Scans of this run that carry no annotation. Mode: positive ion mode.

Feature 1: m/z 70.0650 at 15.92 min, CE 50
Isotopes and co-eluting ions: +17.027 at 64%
m/z | Relative
70.0652 | 999

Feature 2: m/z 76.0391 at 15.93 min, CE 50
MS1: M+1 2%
m/z | Relative
76.0396 | 999
61.5679 | 460

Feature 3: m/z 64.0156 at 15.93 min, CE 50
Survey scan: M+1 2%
m/z | Relative
49.9659 | 999

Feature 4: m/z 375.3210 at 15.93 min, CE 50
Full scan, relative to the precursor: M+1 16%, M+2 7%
m/z | Relative
243.3014 | 989
145.1715 | 938
106.0667 | 999
61.3229 | 934

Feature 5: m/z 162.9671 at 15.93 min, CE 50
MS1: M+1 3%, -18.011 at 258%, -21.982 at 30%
m/z | Relative
157.9242 | 874
71.6921 | 933
60.4826 | 999
40.5142 | 864

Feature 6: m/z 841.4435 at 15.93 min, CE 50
m/z | Relative
457.7950 | 999

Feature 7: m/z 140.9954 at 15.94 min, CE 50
m/z | Relative
117.9700 | 999
103.6742 | 250
59.2315 | 269
58.9326 | 744
53.8057 | 276
46.6460 | 252
42.3127 | 251

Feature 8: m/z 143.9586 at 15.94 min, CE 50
m/z | Relative
105.3231 | 437
81.1223 | 505
72.0807 | 999
63.8890 | 461
60.4792 | 424
50.7749 | 433

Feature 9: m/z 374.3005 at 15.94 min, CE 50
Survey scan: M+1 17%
m/z | Relative
178.4962 | 974
81.3759 | 943
72.4608 | 999
52.5585 | 985

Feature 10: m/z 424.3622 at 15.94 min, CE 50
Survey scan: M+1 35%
m/z | Relative
123.7728 | 999
85.6141 | 769
81.7237 | 993
65.2313 | 850
51.0336 | 943

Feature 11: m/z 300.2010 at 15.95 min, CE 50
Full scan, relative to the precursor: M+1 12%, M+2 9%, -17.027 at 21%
m/z | Relative
154.9760 | 798
108.4055 | 966
102.5269 | 999
89.0595 | 983
68.2610 | 927

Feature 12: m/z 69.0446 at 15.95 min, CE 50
m/z | Relative
69.0445 | 999
59.3243 | 112
58.7495 | 96
50.9695 | 116
48.5301 | 90
47.7631 | 108

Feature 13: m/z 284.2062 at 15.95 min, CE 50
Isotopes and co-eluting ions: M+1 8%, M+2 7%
m/z | Relative
220.0621 | 869
171.0347 | 892
77.9313 | 805
72.8848 | 895
64.9273 | 999

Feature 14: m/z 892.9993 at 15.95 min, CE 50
m/z | Relative
481.5555 | 311
347.8508 | 321
217.2180 | 320
183.2272 | 328
110.0712 | 999

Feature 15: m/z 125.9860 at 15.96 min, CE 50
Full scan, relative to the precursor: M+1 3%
m/z | Relative
108.0443 | 589
84.9597 | 999
80.0626 | 481
76.0281 | 465

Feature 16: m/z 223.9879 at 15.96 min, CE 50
m/z | Relative
158.5946 | 999
143.9080 | 782
110.0842 | 770
108.1750 | 949
56.8318 | 810

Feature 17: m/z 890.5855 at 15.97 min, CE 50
m/z | Relative
852.7606 | 999

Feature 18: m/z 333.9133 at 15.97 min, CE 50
m/z | Relative
152.0497 | 210
91.0541 | 999
91.0474 | 209
58.0652 | 379

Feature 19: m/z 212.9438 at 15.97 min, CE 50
m/z | Relative
194.0493 | 894
168.5420 | 921
159.9835 | 999
89.4971 | 927
65.0057 | 843
60.7283 | 875

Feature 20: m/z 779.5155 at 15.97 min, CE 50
m/z | Relative
526.0671 | 999
521.7372 | 999

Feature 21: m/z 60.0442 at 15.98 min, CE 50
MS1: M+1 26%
m/z | Relative
60.0443 | 999
43.0178 | 371
42.0338 | 23

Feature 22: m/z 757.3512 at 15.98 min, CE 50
m/z | Relative
288.0594 | 666
190.1571 | 680
110.0707 | 999
93.1082 | 736

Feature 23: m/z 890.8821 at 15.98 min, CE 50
m/z | Relative
797.5190 | 999

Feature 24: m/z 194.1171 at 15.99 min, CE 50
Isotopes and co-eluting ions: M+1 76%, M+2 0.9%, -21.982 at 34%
m/z | Relative
194.1173 | 703
161.9020 | 72
135.0441 | 999
107.0495 | 318
58.0652 | 323

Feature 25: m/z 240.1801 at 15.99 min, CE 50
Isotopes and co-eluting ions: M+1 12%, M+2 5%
m/z | Relative
170.6289 | 906
164.7417 | 999
114.1796 | 912

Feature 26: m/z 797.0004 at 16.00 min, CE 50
m/z | Relative
5121.9482 | 999
4071.9836 | 992

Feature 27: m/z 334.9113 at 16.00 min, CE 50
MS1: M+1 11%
m/z | Relative
194.2999 | 867
159.5161 | 999
92.4993 | 882
71.2798 | 894
70.7832 | 920
66.8467 | 898

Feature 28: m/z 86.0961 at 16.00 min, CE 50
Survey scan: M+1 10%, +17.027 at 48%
m/z | Relative
86.0968 | 999
78.6261 | 247

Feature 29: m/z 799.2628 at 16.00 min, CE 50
m/z | Relative
393.6573 | 624
110.0712 | 999
104.8990 | 519

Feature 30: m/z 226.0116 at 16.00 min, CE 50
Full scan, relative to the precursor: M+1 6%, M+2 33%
m/z | Relative
200.8076 | 973
165.9369 | 999

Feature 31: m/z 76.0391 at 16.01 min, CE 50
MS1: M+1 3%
m/z | Relative
76.0394 | 999
71.6429 | 356
69.7323 | 324
56.6812 | 336

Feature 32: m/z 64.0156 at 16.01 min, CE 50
m/z | Relative
48.8688 | 990
42.1493 | 999

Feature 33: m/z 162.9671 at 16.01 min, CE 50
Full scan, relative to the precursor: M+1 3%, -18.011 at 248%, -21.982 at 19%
m/z | Relative
102.2519 | 903
94.8808 | 991
45.2073 | 989
44.7786 | 999

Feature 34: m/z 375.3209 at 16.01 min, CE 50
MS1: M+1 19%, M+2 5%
m/z | Relative
343.8496 | 794
310.7378 | 913
249.3327 | 907
156.7216 | 999
95.8456 | 878
95.3453 | 818
77.5526 | 816

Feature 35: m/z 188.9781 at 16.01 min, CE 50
m/z | Relative
185.1647 | 856
184.4706 | 941
100.4433 | 796
83.5494 | 999
78.3107 | 831
72.6894 | 814
68.0720 | 904
58.1202 | 815
44.1886 | 714

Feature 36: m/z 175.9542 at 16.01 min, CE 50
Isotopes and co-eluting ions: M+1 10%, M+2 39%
m/z | Relative
117.1429 | 914
76.3721 | 940
40.7074 | 999

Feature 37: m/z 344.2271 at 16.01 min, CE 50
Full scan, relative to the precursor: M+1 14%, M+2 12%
m/z | Relative
218.7421 | 907
166.3528 | 740
89.0595 | 826
60.3525 | 999

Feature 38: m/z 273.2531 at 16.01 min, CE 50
m/z | Relative
115.9353 | 937
80.4818 | 999
53.7048 | 856

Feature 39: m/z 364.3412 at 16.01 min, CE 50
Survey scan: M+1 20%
m/z | Relative
243.9659 | 949
94.9153 | 748
83.9017 | 999
50.0018 | 798

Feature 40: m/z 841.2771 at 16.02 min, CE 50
m/z | Relative
464.1350 | 999
406.6607 | 893

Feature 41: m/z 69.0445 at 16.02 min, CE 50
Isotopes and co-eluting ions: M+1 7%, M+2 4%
m/z | Relative
69.0446 | 999
48.4337 | 90

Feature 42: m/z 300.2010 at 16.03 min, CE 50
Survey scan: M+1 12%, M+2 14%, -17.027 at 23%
m/z | Relative
130.1636 | 934
93.9431 | 946
82.9280 | 999
62.8860 | 775

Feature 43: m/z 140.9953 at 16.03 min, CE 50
m/z | Relative
117.9694 | 999
105.5647 | 450
88.7075 | 544
80.6545 | 446
58.9326 | 827
49.5101 | 416
44.5026 | 474
43.1175 | 463

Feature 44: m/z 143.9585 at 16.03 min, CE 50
m/z | Relative
120.6888 | 446
112.7564 | 366
105.5969 | 422
72.0807 | 999
69.4103 | 450
66.1835 | 460
48.6208 | 354
42.6935 | 372
40.3232 | 360

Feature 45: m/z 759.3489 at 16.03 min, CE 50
m/z | Relative
660.1510 | 712
308.3820 | 588
228.4286 | 999
112.6199 | 636
110.0715 | 943

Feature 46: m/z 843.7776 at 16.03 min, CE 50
m/z | Relative
388.5398 | 295
110.0712 | 999
94.3759 | 268

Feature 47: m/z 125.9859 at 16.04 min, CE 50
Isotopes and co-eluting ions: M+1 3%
m/z | Relative
108.0443 | 554
103.0067 | 515
84.9597 | 999
75.1023 | 405

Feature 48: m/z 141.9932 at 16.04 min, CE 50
m/z | Relative
100.9671 | 999
59.9404 | 652
49.9061 | 590

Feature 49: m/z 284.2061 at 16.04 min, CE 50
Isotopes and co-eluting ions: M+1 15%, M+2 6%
m/z | Relative
180.1062 | 949
158.1117 | 999
151.0550 | 919
95.8647 | 913

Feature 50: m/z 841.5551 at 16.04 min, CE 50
m/z | Relative
819.1934 | 901
777.8521 | 949
765.9633 | 860
717.9036 | 978
666.8111 | 772
650.6019 | 755
601.9260 | 849
570.2096 | 873
545.3243 | 999
542.3082 | 827
492.0251 | 768
448.5378 | 930
436.3429 | 688
435.4807 | 890
431.2777 | 744
410.9738 | 737
400.4475 | 842

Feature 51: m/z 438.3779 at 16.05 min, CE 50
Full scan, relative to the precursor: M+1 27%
m/z | Relative
232.6147 | 948
204.4313 | 893
181.3071 | 899
108.8464 | 947
96.1491 | 813
89.4236 | 938
68.0199 | 795
65.2900 | 999
54.3460 | 821
52.4508 | 749

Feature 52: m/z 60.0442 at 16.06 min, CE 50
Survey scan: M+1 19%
m/z | Relative
60.0443 | 999
43.0178 | 391
42.0337 | 20

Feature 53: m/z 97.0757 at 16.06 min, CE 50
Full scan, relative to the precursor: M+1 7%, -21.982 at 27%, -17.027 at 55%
m/z | Relative
97.0757 | 999
94.7535 | 123
85.3805 | 114
53.7304 | 113
50.5892 | 109

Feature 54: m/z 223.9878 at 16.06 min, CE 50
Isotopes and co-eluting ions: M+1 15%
m/z | Relative
131.8178 | 912
56.5528 | 934
52.6683 | 999

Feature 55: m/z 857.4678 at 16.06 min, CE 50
m/z | Relative
841.9042 | 999
826.9947 | 860
798.9391 | 850
775.0843 | 972
681.9780 | 904
669.7035 | 945
608.7022 | 723
604.7554 | 925
551.3177 | 850
499.8012 | 957
481.8334 | 769
448.0533 | 953
412.2007 | 763
406.4008 | 702
406.3075 | 692

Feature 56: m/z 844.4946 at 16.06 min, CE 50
m/z | Relative
732.0993 | 329
284.4688 | 344
222.4451 | 290
138.3722 | 308
110.0715 | 999

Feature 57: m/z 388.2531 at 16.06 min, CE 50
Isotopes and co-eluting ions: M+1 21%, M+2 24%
m/z | Relative
371.0547 | 937
335.1323 | 999
72.7116 | 812
64.8456 | 825
63.2769 | 736
54.4201 | 751

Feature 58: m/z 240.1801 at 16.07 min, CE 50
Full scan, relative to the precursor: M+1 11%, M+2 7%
m/z | Relative
226.4759 | 870
225.8029 | 815
176.5273 | 999
170.0185 | 928
137.5800 | 847
94.8338 | 976

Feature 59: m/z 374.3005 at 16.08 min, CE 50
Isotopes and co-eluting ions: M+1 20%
m/z | Relative
191.1876 | 824
132.6441 | 849
111.1737 | 877
104.7104 | 896
94.1100 | 999
85.2492 | 807
59.0225 | 752

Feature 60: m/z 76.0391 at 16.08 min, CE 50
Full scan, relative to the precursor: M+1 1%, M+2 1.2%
m/z | Relative
76.0394 | 999
50.5317 | 396
48.5075 | 371
45.1016 | 430

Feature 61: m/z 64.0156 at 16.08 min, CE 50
m/z | Relative
46.7255 | 999

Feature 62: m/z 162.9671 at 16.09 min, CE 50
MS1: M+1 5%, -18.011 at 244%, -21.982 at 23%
m/z | Relative
90.8476 | 809
84.9708 | 979
44.9651 | 827
42.0636 | 999

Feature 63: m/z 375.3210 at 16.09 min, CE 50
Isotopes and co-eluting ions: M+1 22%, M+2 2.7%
m/z | Relative
373.1955 | 991
270.2626 | 999
161.9091 | 940
111.7702 | 981

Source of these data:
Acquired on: Thermo Orbitrap Exploris 240
Sample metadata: run type: blank
Study: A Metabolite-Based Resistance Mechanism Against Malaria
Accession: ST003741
